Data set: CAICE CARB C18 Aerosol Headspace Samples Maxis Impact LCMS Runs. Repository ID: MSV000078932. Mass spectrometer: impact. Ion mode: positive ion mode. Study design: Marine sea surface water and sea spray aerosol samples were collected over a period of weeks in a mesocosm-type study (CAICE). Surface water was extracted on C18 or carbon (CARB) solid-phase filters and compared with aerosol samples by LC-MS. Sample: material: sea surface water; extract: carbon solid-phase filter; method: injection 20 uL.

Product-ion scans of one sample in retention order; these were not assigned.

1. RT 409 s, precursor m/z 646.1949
SMALL PEAKS (up to 10%)	251.136
MID-SIZE PEAKS (10 to 30%)	392.043 479.087 323.164 629.182 439.142 177.117 541.135 630.168 246.935 390.794 241.861 544.921 590.195 320.884 248.960 391.124 448.813 595.832
BIG PEAKS (over 30%)	391.039 435.068 133.085

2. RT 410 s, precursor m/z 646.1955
SMALL PEAKS (up to 10%)	104.992 344.999 393.886 391.844 441.789 479.069 421.150 421.930 481.133 644.005 173.081 480.123 508.916
MID-SIZE PEAKS (10 to 30%)	435.062 629.182 392.041 318.939 133.087 323.186 436.068 572.799
BIG PEAKS (over 30%)	391.032

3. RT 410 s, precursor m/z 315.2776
SMALL PEAKS (up to 10%)	98.107 283.276 292.961 297.287 111.114 229.179 238.149 273.232 201.140 253.167
MID-SIZE PEAKS (10 to 30%)	132.070 181.160 237.143 255.164 153.104 121.106 241.178 108.083 210.067 133.074 125.093
BIG PEAKS (over 30%)	315.280

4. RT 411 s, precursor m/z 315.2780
SMALL PEAKS (up to 10%)	173.130 188.161 217.170 121.062 285.193 292.979 201.996 241.187
MID-SIZE PEAKS (10 to 30%)	181.161 209.149 131.092 98.971 119.083 131.063 149.110 253.283 145.077 78.077 251.202 132.073 265.225
BIG PEAKS (over 30%)	315.278

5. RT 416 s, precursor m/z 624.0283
SMALL PEAKS (up to 10%)	558.019 477.987 393.975
MID-SIZE PEAKS (10 to 30%)	540.004
BIG PEAKS (over 30%)	622.029

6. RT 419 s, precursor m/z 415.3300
BIG PEAKS (over 30%)	383.304 355.312 384.302 163.969 360.167 135.125 136.119 242.056 345.275 195.136 269.181 374.123 120.088 332.830 112.055 186.987 153.131 203.176 317.264 119.077 133.094 233.732

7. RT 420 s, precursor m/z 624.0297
SMALL PEAKS (up to 10%)	477.988 558.018 475.999 413.982 455.987 541.006
MID-SIZE PEAKS (10 to 30%)	540.005
BIG PEAKS (over 30%)	622.028

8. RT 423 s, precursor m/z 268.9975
SMALL PEAKS (up to 10%)	237.150 170.015 185.928 187.973 125.070 91.054 147.123 173.094 209.929 104.992 223.201 245.948 117.070 249.199 223.112 131.088 209.029
MID-SIZE PEAKS (10 to 30%)	168.921 100.990 186.995 123.079
BIG PEAKS (over 30%)	98.984

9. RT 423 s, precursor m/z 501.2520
SMALL PEAKS (up to 10%)	420.893 499.387 294.172 172.981 396.269 216.140 274.974 222.895 268.986 313.233 441.375 283.179 162.085 267.097 467.317 487.273
MID-SIZE PEAKS (10 to 30%)	186.995 104.993 262.863 313.916 419.243
BIG PEAKS (over 30%)	501.258

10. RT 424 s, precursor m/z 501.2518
SMALL PEAKS (up to 10%)	221.100 374.908 339.275 137.100 331.851 417.311 459.253 104.988 153.161
MID-SIZE PEAKS (10 to 30%)	186.997 223.072 264.996 303.272 133.094 321.151 248.976 439.426 231.165 235.099 171.122 429.735
BIG PEAKS (over 30%)	501.257

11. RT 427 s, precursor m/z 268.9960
SMALL PEAKS (up to 10%)	237.180 251.177 118.921 151.113 131.092 237.128 147.913
MID-SIZE PEAKS (10 to 30%)	104.993 147.121 227.944 187.929 197.147 184.967 183.092 249.196 107.081 242.096 168.926 173.094 226.146 192.112
BIG PEAKS (over 30%)	98.982

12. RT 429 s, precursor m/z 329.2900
BIG PEAKS (over 30%)	240.275 146.078 132.067 91.052 241.138 59.076 137.100 137.848 327.238 149.062 177.112 183.141 108.052 253.277 178.169 145.073 175.077 149.132 314.233 119.060 145.121 147.087

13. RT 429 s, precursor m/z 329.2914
SMALL PEAKS (up to 10%)	279.224 91.056 251.207 169.127 326.034 231.004 111.041 161.107 184.891 229.116 281.224 240.269 187.124 177.123 327.285 95.080 135.116
MID-SIZE PEAKS (10 to 30%)	132.071 145.077 105.032 149.061
BIG PEAKS (over 30%)	329.295

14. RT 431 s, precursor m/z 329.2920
SMALL PEAKS (up to 10%)	132.069 96.093 215.150 243.140 310.182 152.063 105.035 164.921 205.154 133.074 160.099 289.911 207.934 240.302 327.078 233.189 147.077 175.154
MID-SIZE PEAKS (10 to 30%)	145.076 240.268 187.128
BIG PEAKS (over 30%)	329.296

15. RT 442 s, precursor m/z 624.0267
SMALL PEAKS (up to 10%)	477.990 393.972 455.982 331.955 558.018 541.030 475.991
MID-SIZE PEAKS (10 to 30%)	540.005
BIG PEAKS (over 30%)	622.031

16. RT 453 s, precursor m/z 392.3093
BIG PEAKS (over 30%)	371.202 201.166 347.258 236.164 250.217 360.305 185.097 269.116 361.312 374.316 105.070 377.396 102.914 223.207 227.200 173.084 251.177 351.194 269.916 229.939 343.282 140.978

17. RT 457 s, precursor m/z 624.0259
SMALL PEAKS (up to 10%)	477.985 558.016 475.999 457.985
MID-SIZE PEAKS (10 to 30%)	540.005
BIG PEAKS (over 30%)	622.028

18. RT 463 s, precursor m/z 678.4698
MID-SIZE PEAKS (10 to 30%)	664.458 133.087 661.451 552.336 439.204 248.211 496.268 269.003 177.113 186.999 221.144 167.106 147.083 662.465 678.478
BIG PEAKS (over 30%)	551.324 495.263 663.450 607.390 291.232 247.206 608.398

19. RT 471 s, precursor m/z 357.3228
SMALL PEAKS (up to 10%)	297.214 279.197 116.988 224.150 261.177 121.102 337.285 119.064 109.107 129.072 133.099 98.976 243.187 256.955 267.233 279.227 215.162 283.152 172.088 173.131 209.224
BIG PEAKS (over 30%)	357.326

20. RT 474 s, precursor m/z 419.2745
MID-SIZE PEAKS (10 to 30%)	187.002 335.187 406.696 195.137 267.120 159.119 184.905 253.144 321.205 332.964 104.987 417.388 167.103 247.917 357.189 404.373 265.135 124.076 149.023 172.835 298.908
BIG PEAKS (over 30%)	419.278

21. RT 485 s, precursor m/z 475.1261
MID-SIZE PEAKS (10 to 30%)	142.938 332.061 150.095 186.993 108.079 442.403 107.095 173.130 340.737 324.126 394.130 106.011 228.978 289.169 459.385 168.985 313.130 330.848 351.141
BIG PEAKS (over 30%)	473.345 311.129 312.126

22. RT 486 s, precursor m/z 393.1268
MID-SIZE PEAKS (10 to 30%)	257.229 312.136 97.854 375.351 102.978 132.096 104.992 281.214 249.224 134.092 164.920 312.269 331.221 149.022 209.955 311.268 337.102 391.423 166.112 226.185
BIG PEAKS (over 30%)	142.941 311.126

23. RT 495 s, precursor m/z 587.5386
SMALL PEAKS (up to 10%)	115.000 333.243 370.233 305.965 345.134 459.151 180.975 261.074 578.400 510.815 186.992 204.994 274.904
MID-SIZE PEAKS (10 to 30%)	262.984 343.221 104.991 228.987 344.989 249.193 486.869 162.937
BIG PEAKS (over 30%)	587.547

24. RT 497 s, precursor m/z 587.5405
BIG PEAKS (over 30%)	104.989 262.979 504.784 344.988 188.000 523.895 260.962 282.924 360.824 343.127 424.934 221.144 340.943 360.889 427.849 420.906 463.876 476.327 109.099 189.057 307.878 487.304

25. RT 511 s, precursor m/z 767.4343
MID-SIZE PEAKS (10 to 30%)	686.433 186.994 636.961 304.969 269.958 363.284 524.765 737.945 739.577 539.988 222.971 327.814 708.942 713.954 184.883 231.086 292.252 357.158 687.438 465.213 533.414
BIG PEAKS (over 30%)	685.435

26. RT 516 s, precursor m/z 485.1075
MID-SIZE PEAKS (10 to 30%)	225.066 284.056 227.040 302.060 286.014 342.881 209.030 207.035 447.280 301.060 285.014 455.401 483.435 340.327 157.096 228.043 187.010
BIG PEAKS (over 30%)	485.113 299.065 283.056 226.048 225.042

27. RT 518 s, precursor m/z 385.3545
SMALL PEAKS (up to 10%)	153.132 281.999 128.059 166.082 352.365 196.180 239.123 325.255 343.961 276.235 296.347 305.232 369.126 208.104 318.272 179.103
MID-SIZE PEAKS (10 to 30%)	215.165 268.047 219.206 301.209 193.117
BIG PEAKS (over 30%)	385.359

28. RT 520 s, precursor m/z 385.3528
BIG PEAKS (over 30%)	369.125 315.027 369.179 275.208 132.119 270.913 182.109 240.111 264.200 161.016 219.216 319.259 141.862 235.103 303.245 104.994 111.085 166.076 184.889 233.098 273.236 315.154

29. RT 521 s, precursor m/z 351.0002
MID-SIZE PEAKS (10 to 30%)	184.889 225.883 187.022 269.004 267.907 252.231 167.155 349.180 308.112 289.285 261.113 254.951 248.114 263.209 111.950 232.130 219.217 335.906 184.983 194.190
BIG PEAKS (over 30%)	104.992 186.998

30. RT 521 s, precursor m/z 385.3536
BIG PEAKS (over 30%)	369.135 206.846 222.967 266.889 224.886 383.294 367.225 166.077 184.883 367.320 75.884 124.122 304.975 296.342 305.267 307.149 143.018 295.268 302.933 337.270 367.945 256.130

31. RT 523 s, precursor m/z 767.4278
MID-SIZE PEAKS (10 to 30%)	686.438 357.150 439.146 518.932 359.134 187.006 254.982 297.030 341.354 550.957 581.229 358.158 686.758 268.999 293.987 344.994 100.093 299.220 347.247
BIG PEAKS (over 30%)	685.433 765.534 687.452

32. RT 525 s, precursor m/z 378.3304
SMALL PEAKS (up to 10%)	192.981 294.063 311.254 69.095 339.205 376.327 343.223 345.234 373.812
MID-SIZE PEAKS (10 to 30%)	128.954 134.998 104.992 290.107 336.300 338.261 313.212 317.175 211.985 271.962 324.363 359.198
BIG PEAKS (over 30%)	378.331

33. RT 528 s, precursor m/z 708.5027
SMALL PEAKS (up to 10%)	609.393 497.271 186.999 708.507 553.337 378.961 497.277 357.145 610.409 243.271 338.348 253.987
MID-SIZE PEAKS (10 to 30%)	439.201 665.463
BIG PEAKS (over 30%)	551.331 495.265 607.392 663.452 608.394 552.333 664.456 496.269

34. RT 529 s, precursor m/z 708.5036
SMALL PEAKS (up to 10%)	665.462 497.276 553.344 666.465 440.210 383.147 133.085 384.147 495.337 496.354 268.999 609.396 610.417
MID-SIZE PEAKS (10 to 30%)	439.204 552.334
BIG PEAKS (over 30%)	551.330 607.390 663.456 495.267 608.399 664.458 496.270

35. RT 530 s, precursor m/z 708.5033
SMALL PEAKS (up to 10%)	553.332 708.493 378.337 610.399 551.427 383.143 269.000 665.444 440.206 292.878 637.388
MID-SIZE PEAKS (10 to 30%)	496.272 439.208 228.985 609.400
BIG PEAKS (over 30%)	663.455 495.266 607.392 551.329 552.332 608.396 664.456

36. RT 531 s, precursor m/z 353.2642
SMALL PEAKS (up to 10%)	107.087 185.907 279.264 129.984 169.156 289.299
MID-SIZE PEAKS (10 to 30%)	270.969 195.179 238.251 128.140 186.997 218.162 295.135 299.139 310.301 243.190 153.127 314.216 191.174 167.109 321.319
BIG PEAKS (over 30%)	104.992

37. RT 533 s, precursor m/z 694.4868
MID-SIZE PEAKS (10 to 30%)	496.261 496.318 553.322 609.424 664.469 608.443 187.017 439.199 379.377 507.814 78.070 378.966 552.341 465.805 262.990 392.794 442.116
BIG PEAKS (over 30%)	551.324 607.392 663.455 495.258 608.400

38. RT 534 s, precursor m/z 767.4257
MID-SIZE PEAKS (10 to 30%)	687.429 454.951 186.995 353.265 763.085 412.939 224.886 548.082 180.970 229.981 457.282 725.414 228.994 358.142 254.979 575.816 104.994 304.975 439.147 516.977
BIG PEAKS (over 30%)	685.437 686.430

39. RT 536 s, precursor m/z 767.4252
SMALL PEAKS (up to 10%)	128.954 172.984 270.014 763.878 70.960 247.241 726.453 215.124 689.332 188.006 260.879 374.848 104.992 355.154 244.949 348.887 359.137
MID-SIZE PEAKS (10 to 30%)	687.443 268.999 357.151
BIG PEAKS (over 30%)	685.436 686.439

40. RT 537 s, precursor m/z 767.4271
SMALL PEAKS (up to 10%)	400.321 269.005 286.946 362.765 401.169 254.986 244.933 367.267 521.087 578.090 228.975 410.946 273.226 355.054 685.759 765.488 357.144 687.557 236.988 376.759
BIG PEAKS (over 30%)	685.436 686.445

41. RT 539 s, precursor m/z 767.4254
SMALL PEAKS (up to 10%)	187.077 292.973 538.916 293.990 185.116 317.963 327.051 687.445 303.193 433.039 239.169 384.904 386.982 477.169 663.534 672.828
MID-SIZE PEAKS (10 to 30%)	686.443 348.898 357.159 186.996 703.437
BIG PEAKS (over 30%)	685.439

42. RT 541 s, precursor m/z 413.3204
SMALL PEAKS (up to 10%)	243.258 186.933 227.137 307.268 126.975 181.160 267.020 247.244 411.136 54.946 371.156
MID-SIZE PEAKS (10 to 30%)	123.084 111.116 139.074 411.164 184.889 373.075 133.076 186.890 411.091 262.993
BIG PEAKS (over 30%)	413.326

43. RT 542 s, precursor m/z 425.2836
BIG PEAKS (over 30%)	343.132 220.005 104.992 133.065 249.055 262.984 374.679 151.074 423.280 184.891 213.073 357.133 85.938 138.986 343.191 248.068 363.016 401.138 423.190 346.167 284.332 182.899

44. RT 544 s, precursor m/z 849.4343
SMALL PEAKS (up to 10%)	188.146 686.547 685.511 728.375 682.054 513.923 374.879 512.923 352.993 597.374 189.148 251.957 466.180 687.565 189.055 336.994 395.151 519.905
MID-SIZE PEAKS (10 to 30%)	686.438 293.996 687.449
BIG PEAKS (over 30%)	685.439

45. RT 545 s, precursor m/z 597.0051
MID-SIZE PEAKS (10 to 30%)	189.000 215.131 188.005 266.900 348.909 255.245 161.014 242.853 340.354 309.343 302.952 455.887 267.892 311.339 273.207 133.088 281.139 514.424 593.458 64.984
BIG PEAKS (over 30%)	186.998 269.003

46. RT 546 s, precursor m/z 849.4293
SMALL PEAKS (up to 10%)	340.336 448.887 450.806 520.145 528.980 401.003
MID-SIZE PEAKS (10 to 30%)	687.429 687.479 186.994 268.997 211.990 331.983 231.193 255.019 536.881 651.789 294.013 523.238 254.981 685.272
BIG PEAKS (over 30%)	685.436 686.440

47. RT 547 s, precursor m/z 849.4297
MID-SIZE PEAKS (10 to 30%)	187.002 609.395 254.990 687.449 104.995 503.201 685.871 186.128 380.999 547.353 187.056 585.925 588.822 686.505 689.500 188.151 294.999 453.190 685.514 268.999
BIG PEAKS (over 30%)	685.437 686.439

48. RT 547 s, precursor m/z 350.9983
SMALL PEAKS (up to 10%)	325.049 195.185 231.066 219.210 269.002 257.211 109.099 125.093 349.361 185.894 272.100 121.082 188.004 337.049 349.172 349.263 269.999 81.042
MID-SIZE PEAKS (10 to 30%)	184.890 186.998 184.914
BIG PEAKS (over 30%)	104.994

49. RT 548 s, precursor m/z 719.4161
SMALL PEAKS (up to 10%)	228.985 392.989 441.238 387.285 376.020 475.067 486.446 475.006 307.144 327.149 104.993 474.190 541.438 157.124 416.898 447.262 663.435 159.082 187.002 229.982 269.004
BIG PEAKS (over 30%)	719.426

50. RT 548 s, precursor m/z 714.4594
MID-SIZE PEAKS (10 to 30%)	609.398 530.260 304.966 610.408 187.002 219.173 455.178 529.250 496.275 326.144 251.052 498.263 666.464 133.083 310.131 475.200
BIG PEAKS (over 30%)	307.132 473.198 159.078 325.138 474.196 363.199

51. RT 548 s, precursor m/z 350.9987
SMALL PEAKS (up to 10%)	348.187 289.185 153.134 105.992 186.901 189.003 297.127 122.102 184.979 240.143 182.894 349.364 125.109 196.245 105.875
MID-SIZE PEAKS (10 to 30%)	186.997 269.002 184.894 266.988 222.093 189.055
BIG PEAKS (over 30%)	104.993

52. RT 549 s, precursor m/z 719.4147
BIG PEAKS (over 30%)	228.989 184.890 390.889 441.243 186.999 378.983 313.107 299.180 574.078 311.161 474.889 177.113 473.317 363.201 172.987 391.291 557.063 226.970 292.984 282.297 302.111 393.001

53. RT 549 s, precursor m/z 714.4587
MID-SIZE PEAKS (10 to 30%)	268.996 283.270 308.146 325.142 141.066 284.263 530.261 109.105 554.330 186.995 188.970 496.269 367.207 530.834
BIG PEAKS (over 30%)	473.194 307.129 159.074 553.330 497.280 609.393 475.204 474.200

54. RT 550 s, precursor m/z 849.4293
SMALL PEAKS (up to 10%)	254.984 329.080 591.962 670.290 346.811 453.262
MID-SIZE PEAKS (10 to 30%)	269.005 186.999 104.992 517.386 293.998 357.036 266.985 542.016 371.177 687.456 157.122 369.210 222.199 709.008
BIG PEAKS (over 30%)	685.436 686.436

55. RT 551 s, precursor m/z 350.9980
SMALL PEAKS (up to 10%)	198.860 268.964 314.925 182.891 257.234 185.888 289.275 184.978 213.012 186.896 349.367 189.966 270.986 266.913 126.838
MID-SIZE PEAKS (10 to 30%)	269.003 105.997
BIG PEAKS (over 30%)	104.994 186.995 184.895

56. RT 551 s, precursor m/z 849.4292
SMALL PEAKS (up to 10%)	293.982 587.563 453.156 535.172 387.242 432.804 189.150 391.889 713.924 170.096 190.957 186.953 264.980
MID-SIZE PEAKS (10 to 30%)	687.441 269.003 266.903 286.004 284.969 190.161 254.996
BIG PEAKS (over 30%)	685.440 686.437

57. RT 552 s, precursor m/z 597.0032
MID-SIZE PEAKS (10 to 30%)	188.005 269.998 348.901 310.306 104.991 266.891 146.924 177.118 293.992 565.590 267.885 269.036 107.964 189.972 352.000 186.882 397.237 455.347 479.171 257.949
BIG PEAKS (over 30%)	269.001 186.997

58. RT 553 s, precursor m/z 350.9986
SMALL PEAKS (up to 10%)	136.101 306.364 186.882 266.969 349.163 203.183 348.317 108.075 153.105 328.233 105.023 204.904 202.905
MID-SIZE PEAKS (10 to 30%)	184.891 269.001 333.212 270.957 225.889 189.052 147.114
BIG PEAKS (over 30%)	104.992 186.996

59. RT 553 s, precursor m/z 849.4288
SMALL PEAKS (up to 10%)	505.010 253.985 240.935 270.973 268.999 748.846 395.242 677.864 689.151 707.220
MID-SIZE PEAKS (10 to 30%)	687.436 186.125 189.149 186.994 419.261 370.947 613.087 824.166 324.013 221.136
BIG PEAKS (over 30%)	685.440 686.444

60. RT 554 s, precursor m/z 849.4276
SMALL PEAKS (up to 10%)	117.096 308.878 444.944 687.440 301.245 302.869 192.828 228.980 522.897 352.202 685.319 532.976 104.994 688.440 230.990 384.910
MID-SIZE PEAKS (10 to 30%)	187.000 269.001 393.021 420.899
BIG PEAKS (over 30%)	685.439 686.449

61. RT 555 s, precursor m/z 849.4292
SMALL PEAKS (up to 10%)	288.242 318.897 104.993 460.483 484.899 453.182 686.543 228.988 527.723 751.493 707.564 187.108 419.000
MID-SIZE PEAKS (10 to 30%)	687.448 189.139 187.001 688.420 416.862 233.156 268.996
BIG PEAKS (over 30%)	685.437 686.442

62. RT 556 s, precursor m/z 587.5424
SMALL PEAKS (up to 10%)	521.134 510.926 270.001 583.901 584.867 481.187 555.905 145.117 379.208 449.266 156.955 186.989 270.964 584.478 244.959 445.263 447.342 585.520 207.136 259.907 401.306
BIG PEAKS (over 30%)	587.550

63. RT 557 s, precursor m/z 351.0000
SMALL PEAKS (up to 10%)	271.196 187.998 105.058 169.071 105.078 271.102 202.905 266.988 129.984 161.012 276.924 184.981 313.213 297.247 296.922 182.886 291.930 307.336
MID-SIZE PEAKS (10 to 30%)	186.996 268.999
BIG PEAKS (over 30%)	104.992 184.891
